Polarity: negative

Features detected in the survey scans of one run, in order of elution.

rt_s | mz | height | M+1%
448 | 239.811 | 5.1e0 | -
448 | 154.947 | 5.1e0 | -
449 | 636.136 | 1.9e1 | -
449 | 142.889 | 1.2e1 | -
450 | 143.899 | 1.7e1 | -
451 | 174.860 | 1.4e1 | -
452 | 846.126 | 5.1e0 | -
452 | 248.863 | 4.1e0 | -
453 | 736.353 | 1.9e1 | -
453 | 690.326 | 1.9e1 | -
454 | 200.890 | 2.6e1 | -
454 | 260.817 | 1.4e1 | -
454 | 246.856 | 9.1e0 | -
454 | 245.817 | 8.2e0 | -
455 | 200.892 | 3.0e1 | -
455 | 248.937 | 1.3e1 | -
455 | 103.919 | 9.1e0 | -
455 | 576.075 | 8.9e0 | -
457 | 102.949 | 1.4e1 | -
457 | 112.985 | 9.1e0 | -
457 | 708.345 | 4.1e0 | -
457 | 167.971 | 4.1e0 | -
458 | 186.884 | 4.5e0 | -
459 | 137.007 | 1.5e1 | -
459 | 148.900 | 1.4e1 | -
459 | 145.895 | 1.1e1 | -
460 | 264.826 | 8.1e0 | -
460 | 201.896 | 8.1e0 | -
461 | 100.930 | 1.3e1 | -
461 | 259.818 | 1.1e1 | -
461 | 401.811 | 6.1e0 | -
461 | 186.888 | 3.0e0 | -
461 | 129.940 | 3.0e0 | -
462 | 102.954 | 1.6e1 | -
462 | 101.969 | 6.1e0 | -
462 | 104.930 | 5.1e0 | -
463 | 501.270 | 1.3e1 | -
464 | 246.933 | 1.9e1 | -
464 | 184.891 | 7.5e0 | -
465 | 174.866 | 1.8e1 | -
465 | 318.754 | 9.0e0 | -
465 | 187.889 | 8.1e0 | -
465 | 214.833 | 5.0e0 | -
465 | 177.886 | 4.1e0 | -
466 | 117.927 | 1.0e1 | -
466 | 101.966 | 8.1e0 | -
467 | 143.898 | 1.9e1 | -
467 | 190.885 | 1.3e1 | -
467 | 102.947 | 1.1e1 | -
468 | 248.936 | 1.1e1 | -
469 | 302.783 | 1.1e1 | -
469 | 611.140 | 9.1e0 | -
469 | 190.931 | 4.1e0 | -
470 | 148.901 | 1.9e1 | -
470 | 305.780 | 1.3e1 | -
470 | 310.781 | 7.1e0 | -
470 | 104.933 | 5.1e0 | -
470 | 172.957 | 4.1e0 | -
470 | 147.888 | 3.0e0 | -
471 | 258.821 | 9.6e0 | -
471 | 518.088 | 9.1e0 | -
472 | 137.005 | 1.1e1 | -
473 | 489.116 | 1.5e1 | -
473 | 134.894 | 7.1e0 | -
474 | 646.625 | 5.1e0 | -
475 | 188.881 | 8.1e0 | -
476 | 545.292 | 2.9e1 | -
476 | 304.778 | 1.0e1 | -
478 | 145.898 | 1.9e1 | -
478 | 143.896 | 1.8e1 | -
478 | 246.854 | 1.2e1 | -
478 | 634.026 | 1.0e1 | -
478 | 264.811 | 1.0e1 | -
478 | 118.924 | 9.1e0 | -
478 | 320.744 | 7.1e0 | -
478 | 514.123 | 6.8e0 | -
479 | 547.054 | 1.6e1 | -
479 | 403.041 | 1.3e1 | -
479 | 216.826 | 7.1e0 | -
480 | 100.933 | 1.5e1 | -
480 | 242.858 | 1.1e1 | -
480 | 590.050 | 1.0e1 | -
480 | 220.824 | 7.6e0 | -
480 | 112.986 | 6.1e0 | -
480 | 192.890 | 5.6e0 | -
480 | 515.118 | 5.1e0 | -
481 | 588.054 | 2.3e1 | -
481 | 481.094 | 1.0e1 | -
481 | 114.933 | 8.1e0 | -
482 | 519.095 | 2.3e1 | -
482 | 174.866 | 1.4e1 | -
482 | 521.094 | 1.4e1 | -
482 | 262.816 | 1.3e1 | -
482 | 117.925 | 1.1e1 | -
482 | 167.874 | 7.8e0 | -
483 | 547.067 | 2.0e1 | -
483 | 473.104 | 1.9e1 | -
483 | 665.012 | 1.7e1 | -
483 | 178.843 | 1.6e1 | -
483 | 248.935 | 1.3e1 | -
483 | 137.009 | 1.2e1 | -
483 | 478.098 | 1.1e1 | -
483 | 140.901 | 1.0e1 | -
483 | 163.890 | 7.1e0 | -
483 | 680.004 | 5.1e0 | -
484 | 585.043 | 1.4e1 | -
484 | 189.881 | 7.6e0 | -
485 | 505.059 | 1.2e1 | -
485 | 102.933 | 7.1e0 | -
487 | 567.101 | 1.6e1 | -
487 | 137.006 | 1.3e1 | -
487 | 219.864 | 4.1e0 | -
488 | 142.893 | 1.7e1 | -
488 | 143.899 | 1.4e1 | -
488 | 634.018 | 8.3e0 | -
489 | 477.102 | 2.6e1 | -
489 | 927.354 | 2.5e1 | -
489 | 983.295 | 2.3e1 | -
489 | 544.067 | 1.1e1 | -
489 | 355.170 | 1.0e1 | -
489 | 520.104 | 1.0e1 | -
489 | 657.013 | 5.1e0 | -
490 | 306.772 | 1.0e1 | -
490 | 199.849 | 6.1e0 | -
490 | 187.888 | 5.1e0 | -
492 | 103.919 | 8.1e0 | -
493 | 299.791 | 8.1e0 | -
493 | 270.859 | 7.8e0 | -
494 | 259.823 | 1.1e1 | -
494 | 320.744 | 8.9e0 | -
495 | 246.930 | 9.3e0 | -
496 | 102.945 | 1.1e1 | -
496 | 302.791 | 1.1e1 | -
496 | 573.294 | 1.1e1 | -
496 | 222.828 | 5.1e0 | -
497 | 137.009 | 1.6e1 | -
497 | 103.926 | 5.1e0 | -
498 | 342.849 | 7.1e0 | -
500 | 511.246 | 1.4e1 | -
500 | 389.783 | 4.1e0 | -
501 | 260.818 | 1.4e1 | -
501 | 103.921 | 7.4e0 | -
501 | 316.755 | 3.0e0 | -
502 | 143.898 | 1.9e1 | -
502 | 248.936 | 1.3e1 | -
504 | 201.893 | 1.3e1 | -
504 | 250.942 | 1.1e1 | -
504 | 218.831 | 3.0e0 | -
505 | 117.928 | 2.1e1 | -
506 | 306.782 | 7.1e0 | -
507 | 101.964 | 9.1e0 | -
507 | 204.886 | 6.1e0 | -
508 | 145.897 | 1.1e1 | -
508 | 189.879 | 4.7e0 | -
508 | 226.826 | 3.0e0 | -
509 | 134.894 | 1.0e1 | -
509 | 607.129 | 6.1e0 | -
509 | 125.900 | 3.0e0 | -
512 | 302.785 | 8.1e0 | -
512 | 401.806 | 7.1e0 | -
513 | 188.885 | 6.1e0 | -
514 | 178.845 | 1.1e1 | -
514 | 675.071 | 7.1e0 | -
516 | 648.127 | 1.1e1 | -
516 | 256.814 | 8.1e0 | -
516 | 578.135 | 4.1e0 | -
517 | 603.134 | 1.3e1 | -
517 | 104.928 | 4.1e0 | -
518 | 190.886 | 1.0e1 | -
518 | 563.126 | 8.1e0 | -
518 | 300.796 | 7.7e0 | -
518 | 322.755 | 7.3e0 | -
518 | 201.146 | 6.1e0 | -
519 | 114.936 | 1.1e1 | -
520 | 100.933 | 2.2e1 | -
520 | 304.785 | 1.6e1 | -
520 | 142.897 | 1.6e1 | -
521 | 255.027 | 7.1e0 | -
522 | 561.139 | 8.9e0 | -
522 | 201.891 | 8.2e0 | -
522 | 677.085 | 7.1e0 | -
522 | 154.943 | 4.1e0 | -
523 | 118.924 | 8.1e0 | -
523 | 308.783 | 7.1e0 | -
523 | 249.816 | 4.1e0 | -
524 | 114.932 | 7.1e0 | -
524 | 303.786 | 6.1e0 | -
525 | 174.867 | 1.6e1 | -
525 | 145.900 | 1.2e1 | -
525 | 199.851 | 8.1e0 | -
526 | 102.950 | 1.6e1 | -
526 | 163.889 | 7.3e0 | -
527 | 102.934 | 7.1e0 | -
529 | 200.893 | 3.1e1 | -
531 | 190.882 | 1.1e1 | -
531 | 154.947 | 6.1e0 | -
532 | 302.785 | 1.2e1 | -
533 | 248.936 | 1.1e1 | -
534 | 174.863 | 1.7e1 | -
534 | 183.851 | 4.1e0 | -
